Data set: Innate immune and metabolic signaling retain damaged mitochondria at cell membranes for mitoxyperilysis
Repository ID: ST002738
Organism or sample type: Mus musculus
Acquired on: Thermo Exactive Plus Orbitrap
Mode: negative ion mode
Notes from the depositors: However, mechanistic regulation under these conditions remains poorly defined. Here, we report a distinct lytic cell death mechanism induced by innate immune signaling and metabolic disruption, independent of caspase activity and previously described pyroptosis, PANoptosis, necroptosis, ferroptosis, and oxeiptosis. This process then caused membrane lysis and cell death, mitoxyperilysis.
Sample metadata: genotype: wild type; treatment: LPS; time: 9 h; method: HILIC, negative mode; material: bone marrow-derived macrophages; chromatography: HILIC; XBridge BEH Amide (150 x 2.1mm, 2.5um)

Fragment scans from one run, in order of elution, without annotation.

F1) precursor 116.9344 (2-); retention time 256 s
[116.9346;100% / 99.9259;13% / 73.0291;1%]

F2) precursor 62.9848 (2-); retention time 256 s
[62.9849;100% / 62.9920;33%]

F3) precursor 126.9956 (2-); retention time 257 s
[126.9957;100% / 126.9053;9% / 127.8975;5% / 126.9291;3%]

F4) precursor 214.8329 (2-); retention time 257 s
[114.9364;100% / 116.9346;56% / 214.8330;32% / 152.9193;27% / 125.8999;19% / 123.9021;17% / 91.6335;6% / 140.3177;4% / 198.0779;4% / 79.9571;4% / 89.9909;4% / 216.4572;3% / 170.9565;3% / 98.3077;3% / 115.2474;3% / 154.9154;3% / 58.8947;3% / 69.8566;3%]

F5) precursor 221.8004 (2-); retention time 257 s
[123.9021;100% / 159.8870;84% / 61.9879;41% / 221.8008;20% / 219.7932;3% / 211.2470;3% / 91.0191;3% / 209.7951;3% / 109.2318;3% / 138.0345;3% / 67.6806;2% / 90.3571;2% / 139.2572;2% / 89.3330;2% / 133.4651;2% / 55.3134;2% / 51.4022;2% / 61.9345;2%]

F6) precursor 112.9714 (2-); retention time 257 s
[112.9717;100% / 68.9953;10% / 81.9529;9% / 97.9482;2% / 87.6220;2% / 75.9202;1% / 125.3952;1% / 54.6025;1% / 92.5799;1% / 54.7360;1% / 56.9373;1%]

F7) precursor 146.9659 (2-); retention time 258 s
[61.9879;100% / 146.9661;2%]

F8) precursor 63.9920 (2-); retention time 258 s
[63.9921;100%]

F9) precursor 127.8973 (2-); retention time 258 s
[127.8974;100% / 96.5595;1% / 144.0625;1% / 55.7726;1% / 135.3571;1% / 71.8098;1% / 108.2586;1% / 99.3775;1% / 89.3652;1% / 75.4827;1% / 116.2562;1% / 78.9214;1% / 126.3099;1% / 80.5929;1% / 54.1529;1% / 65.5673;1% / 87.0379;1% / 70.7094;1%]

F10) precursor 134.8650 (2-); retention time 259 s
[134.8655;100% / 91.6341;1%]

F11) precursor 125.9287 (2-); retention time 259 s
[125.8999;100% / 125.9289;10%]

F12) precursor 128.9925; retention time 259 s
[128.9928;100% / 85.0293;32% / 56.9960;2% / 85.0888;2%]

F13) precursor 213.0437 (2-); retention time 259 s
[213.0441;100% / 114.9363;86% / 96.9601;61% / 150.9211;27% / 123.9022;24% / 226.6992;3% / 144.6324;3% / 197.5868;2% / 108.4947;2% / 160.8717;2% / 219.1463;2% / 170.5501;2% / 88.0407;2% / 59.3769;2% / 87.1931;2% / 71.5928;2% / 71.1752;2%]

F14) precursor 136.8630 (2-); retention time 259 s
[136.8630;100% / 93.0345;4% / 79.9571;2% / 124.1045;1% / 143.4193;1% / 81.2961;1% / 100.6067;1% / 129.4937;1% / 91.2837;1% / 155.1958;1% / 141.9043;1% / 61.3900;1% / 51.1306;1% / 61.7472;1% / 103.8991;1% / 80.2341;1% / 64.4935;1% / 75.6447;1%]

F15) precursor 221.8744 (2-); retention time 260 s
[123.9022;100% / 159.8870;52% / 61.9878;33% / 119.3289;3% / 235.7453;3% / 132.0563;3% / 200.5958;3% / 202.3300;3% / 168.2277;3% / 158.2528;3% / 128.9026;3% / 153.8612;3% / 67.8101;2% / 80.6746;2%]

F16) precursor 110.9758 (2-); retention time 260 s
[110.9758;100% / 79.9571;9% / 95.9523;2% / 80.9650;1%]

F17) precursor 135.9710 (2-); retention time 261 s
[135.9711;100% / 80.9650;6% / 109.9421;4% / 105.9604;2% / 91.6325;2% / 77.5374;1% / 87.9256;1% / 50.1464;1%]

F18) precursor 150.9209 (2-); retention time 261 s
[61.9879;100% / 120.9232;81% / 150.9212;81% / 104.9281;11% / 141.4055;3% / 168.9148;3% / 57.1475;3% / 109.4911;3% / 58.3303;3% / 87.0480;2% / 79.3476;2% / 54.4046;2% / 50.4675;2% / 115.2611;2% / 90.6347;2% / 50.4053;2%]

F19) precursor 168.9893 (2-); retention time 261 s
[168.9896;100% / 91.6321;8% / 134.8651;8% / 63.5445;6% / 135.3800;6% / 50.9898;5% / 53.3301;5% / 123.0646;5% / 73.5859;5% / 89.4948;5% / 64.7868;5% / 110.6225;5% / 130.1256;5% / 103.7460;4% / 98.0627;4% / 53.7307;4%]

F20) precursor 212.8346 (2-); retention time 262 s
[114.9364;100% / 96.9601;66% / 150.9212;33% / 123.9022;30% / 212.8351;19% / 181.0177;3%]

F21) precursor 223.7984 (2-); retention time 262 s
[123.9021;100% / 125.9000;79% / 161.8847;40% / 223.7984;36% / 61.9878;24% / 155.6687;3% / 185.8066;2% / 61.0974;2% / 131.9406;2% / 79.0011;2% / 74.0515;2% / 179.6262;2% / 128.0311;2%]

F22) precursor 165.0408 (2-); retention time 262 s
[137.0246;100% / 149.0097;54% / 136.0167;48% / 92.0267;31% / 93.0345;31%]

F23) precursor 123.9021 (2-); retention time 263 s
[123.9021;100%]

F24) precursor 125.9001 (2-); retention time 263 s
[125.8999;100% / 125.9289;10%]

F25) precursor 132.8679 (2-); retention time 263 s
[132.8680;100%]

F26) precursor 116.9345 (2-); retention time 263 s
[116.9345;100% / 99.9258;12% / 85.3336;1%]

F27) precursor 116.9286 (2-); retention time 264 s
[116.9286;100% / 99.9259;10% / 85.3341;1%]

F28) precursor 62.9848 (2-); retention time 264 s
[62.9849;100% / 62.9921;33%]

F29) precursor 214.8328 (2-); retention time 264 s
[114.9364;100% / 116.9346;46% / 152.9194;45% / 214.8327;36% / 125.9000;17% / 123.9020;16% / 91.6330;7% / 78.2859;3% / 80.1098;3% / 103.8169;3% / 124.1988;3%]

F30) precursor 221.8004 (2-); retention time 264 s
[123.9021;100% / 159.8871;69% / 61.9879;42% / 221.8007;20% / 215.8969;3% / 89.2703;2% / 199.4586;2% / 193.8921;2% / 241.5275;2% / 112.3692;2% / 133.1636;2% / 84.6467;2% / 69.5112;2% / 130.2416;2% / 117.3311;2%]

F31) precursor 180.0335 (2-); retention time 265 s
[180.0339;100% / 79.9571;89% / 116.0718;67% / 94.9805;5% / 61.9878;5% / 159.5494;5% / 98.2792;4% / 198.2576;4% / 196.6696;4% / 77.7949;4% / 82.3051;4% / 51.2174;4% / 77.0668;4% / 111.4814;4% / 54.3187;4% / 86.3027;4% / 95.5690;4% / 97.8999;4%]

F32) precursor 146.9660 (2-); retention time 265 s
[61.9879;100% / 146.9662;2%]

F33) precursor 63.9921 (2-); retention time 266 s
[63.9921;100%]

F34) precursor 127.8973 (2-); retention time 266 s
[127.8975;100% / 141.3920;1% / 91.8674;1% / 116.0272;1% / 109.8251;1% / 97.9050;1% / 76.8878;1% / 71.5542;1% / 115.2844;1% / 136.0239;1% / 62.3013;1% / 101.8193;1% / 106.8869;1% / 72.1098;1%]

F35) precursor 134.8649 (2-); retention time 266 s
[134.8655;100% / 91.6336;1%]

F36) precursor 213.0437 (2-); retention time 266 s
[213.0441;100% / 114.9364;86% / 96.9601;61% / 150.9211;43% / 123.9021;22% / 168.9905;3% / 157.8162;3% / 162.7438;2% / 115.4594;2% / 84.8673;2% / 135.1988;2% / 137.8528;2% / 64.3082;2% / 103.7590;2% / 120.9234;2% / 56.7015;2% / 154.2335;2% / 99.2791;2%]

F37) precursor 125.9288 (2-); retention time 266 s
[125.9289;100% / 71.4307;6%]

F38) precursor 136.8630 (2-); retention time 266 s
[136.8630;100% / 93.0345;8% / 79.9570;2% / 95.0504;2% / 94.9416;1% / 126.2870;1% / 64.7201;1% / 79.6321;1% / 121.2794;1% / 86.6980;1% / 72.2843;1% / 103.5344;1% / 82.6100;1% / 97.3542;1% / 87.4567;1% / 87.3037;1% / 56.7950;1% / 59.9513;1%]

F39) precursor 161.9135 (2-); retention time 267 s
[115.9208;100% / 61.9879;37% / 161.9138;36% / 152.5697;2% / 73.7679;2% / 99.9258;2% / 123.6414;2% / 65.5595;2% / 82.1216;2% / 179.3869;2% / 104.0687;2%]

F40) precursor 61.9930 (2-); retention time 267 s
[61.9878;100%]

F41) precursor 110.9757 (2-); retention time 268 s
[110.9758;100% / 79.9571;9% / 95.9522;2% / 80.9650;1%]

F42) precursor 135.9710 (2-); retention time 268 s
[135.9711;100% / 80.9650;6% / 109.9421;4% / 105.9604;2% / 79.9571;1%]

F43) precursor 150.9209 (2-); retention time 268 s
[61.9879;100% / 150.9212;77% / 120.9231;66% / 104.9282;12% / 136.0168;6% / 91.6328;3% / 112.5633;3% / 155.9721;3% / 94.1777;3% / 130.7594;2% / 153.2296;2% / 135.0475;2% / 81.7445;2% / 61.5151;2% / 70.9413;2% / 98.2186;2% / 123.9465;2% / 73.7394;2%]

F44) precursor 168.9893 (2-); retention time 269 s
[168.9895;100% / 185.2626;6% / 63.2295;6% / 93.2744;6% / 73.3746;6% / 142.2658;6% / 134.8659;5% / 54.7220;5% / 88.9869;5% / 76.0667;5% / 131.1167;5% / 72.6872;5% / 89.5653;5% / 76.2280;5% / 79.0495;5% / 77.1623;5% / 54.9699;5% / 73.0418;4%]

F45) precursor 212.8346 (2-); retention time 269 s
[114.9363;100% / 96.9601;67% / 150.9212;39% / 123.9022;25% / 212.8351;18% / 120.9233;3% / 91.6342;3% / 189.1314;2% / 216.8595;2% / 105.4925;2% / 223.7275;2%]

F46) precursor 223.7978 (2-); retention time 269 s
[123.9022;100% / 125.9000;81% / 161.8848;51% / 223.7985;44% / 61.9878;34% / 204.4368;3% / 106.4378;3% / 173.7277;3% / 166.0626;2% / 93.4126;2% / 164.8386;2%]

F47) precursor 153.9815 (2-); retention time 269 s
[80.9650;100% / 153.9818;27% / 116.9348;3% / 79.9573;3% / 167.3346;2% / 100.8008;2% / 68.9274;2% / 67.8701;2% / 54.2179;2%]

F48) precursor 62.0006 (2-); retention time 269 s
[61.9878;100%]

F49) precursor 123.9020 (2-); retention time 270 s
[123.9021;100%]

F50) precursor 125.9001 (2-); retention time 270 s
[125.8999;100% / 71.4328;1%]

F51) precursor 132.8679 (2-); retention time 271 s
[132.8680;100%]

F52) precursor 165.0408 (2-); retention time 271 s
[149.0097;100% / 137.0246;48% / 165.0411;35% / 136.0167;24% / 93.0345;17% / 92.0267;17% / 74.9903;5% / 79.9571;4% / 93.0011;2% / 91.0218;2%]

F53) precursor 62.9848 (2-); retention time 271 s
[62.9849;100% / 62.9920;31%]

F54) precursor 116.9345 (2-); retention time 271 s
[116.9345;100% / 99.9258;11%]

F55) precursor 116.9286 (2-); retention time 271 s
[116.9286;100% / 99.9258;9% / 73.0291;1%]

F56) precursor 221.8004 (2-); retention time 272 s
[123.9022;100% / 159.8869;56% / 61.9879;35% / 221.8008;25% / 91.6329;3% / 112.8637;2%]

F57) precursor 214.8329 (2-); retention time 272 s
[114.9364;100% / 116.9346;57% / 214.8330;31% / 152.9192;23% / 125.9000;20% / 123.9020;17% / 145.0022;3% / 226.6426;3% / 61.9878;3% / 96.9600;2% / 78.4272;2% / 86.0759;2% / 195.1220;2% / 130.4280;2% / 191.2477;2% / 108.1941;2% / 75.8780;2% / 187.4256;2%]

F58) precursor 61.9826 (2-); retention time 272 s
[61.9878;100%]

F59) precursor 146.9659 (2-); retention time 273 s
[61.9879;100% / 146.9661;3%]

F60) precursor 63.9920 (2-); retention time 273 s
[63.9921;100%]

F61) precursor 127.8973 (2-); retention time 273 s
[127.8974;100% / 107.1734;1% / 108.0110;1% / 63.4498;1% / 83.6381;1% / 82.6032;1% / 64.7608;1% / 147.1144;1% / 81.1439;1%]

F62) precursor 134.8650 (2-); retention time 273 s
[134.8655;100% / 91.6325;1%]

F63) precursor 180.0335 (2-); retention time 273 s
[180.0338;100% / 79.9571;64% / 116.0718;59% / 61.9877;4% / 158.4410;3% / 101.6619;3% / 94.9808;2% / 115.2569;2% / 65.5674;2% / 87.9057;2% / 74.6068;2% / 195.8376;2% / 145.3446;2% / 105.4613;2% / 140.6329;2% / 87.2484;2% / 93.2361;2% / 69.1262;2%]

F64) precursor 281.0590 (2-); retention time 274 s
[281.0593;100% / 79.9571;34% / 96.9601;32% / 91.6323;29% / 241.0815;28% / 318.8639;9% / 122.7557;8% / 293.3323;8% / 291.8812;8% / 223.4021;8% / 72.0054;8% / 156.2152;8% / 132.3287;7% / 211.9997;7% / 111.3542;7% / 207.7313;7% / 270.7451;7% / 180.3248;7%]

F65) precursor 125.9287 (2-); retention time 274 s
[125.9290;100% / 71.4329;6%]

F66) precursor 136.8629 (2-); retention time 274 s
[136.8630;100% / 79.9571;2% / 86.8848;1% / 103.5967;1% / 159.3103;1% / 94.1533;1% / 111.3593;1% / 100.2405;1% / 111.0273;1% / 63.1991;1% / 87.3231;1% / 78.8732;1% / 77.6117;1% / 108.9343;1% / 65.6154;1% / 56.3801;1%]

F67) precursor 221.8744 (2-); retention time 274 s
[159.8869;100% / 123.9022;94% / 61.9879;71%]

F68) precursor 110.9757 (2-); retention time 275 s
[110.9758;100% / 79.9571;9% / 95.9522;2% / 80.9649;1% / 95.9345;1%]

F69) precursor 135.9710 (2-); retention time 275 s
[135.9711;100% / 80.9649;6% / 109.9420;4% / 105.9604;2% / 91.6322;1%]

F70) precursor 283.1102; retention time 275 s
[283.1106;100% / 267.0791;1%]

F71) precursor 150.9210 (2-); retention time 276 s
[61.9879;100% / 120.9231;71% / 150.9212;70% / 136.0166;16% / 104.9282;4% / 156.5468;3% / 125.7881;2% / 162.8909;2% / 107.6380;2% / 77.5159;2% / 103.9469;2% / 84.4099;2% / 111.1729;2% / 67.4675;2% / 91.7053;2% / 110.7956;2% / 66.1771;2%]

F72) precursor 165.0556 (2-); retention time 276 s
[149.0097;100% / 165.0558;28% / 79.9571;24% / 137.0245;13% / 93.0344;5% / 136.0167;5% / 92.0267;4% / 74.9904;3% / 94.9808;3% / 93.0013;3% / 101.0607;3%]

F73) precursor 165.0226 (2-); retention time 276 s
[149.0097;100% / 165.0229;75% / 79.9571;25% / 137.0246;13% / 136.0166;7% / 96.9601;5% / 92.0268;5% / 74.9904;4% / 93.0345;4% / 101.0608;3% / 94.9808;3% / 93.0013;3% / 91.0220;2%]

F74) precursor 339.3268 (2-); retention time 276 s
[339.3272;100% / 91.6339;2% / 297.0045;1% / 174.0050;1% / 112.0106;1% / 310.3963;1% / 290.4746;1% / 260.4077;1% / 271.1937;1% / 111.9669;1% / 187.3390;1% / 218.3556;1% / 190.0693;1% / 57.5436;1% / 101.3896;1% / 113.1494;1% / 89.4512;1% / 90.8272;1%]
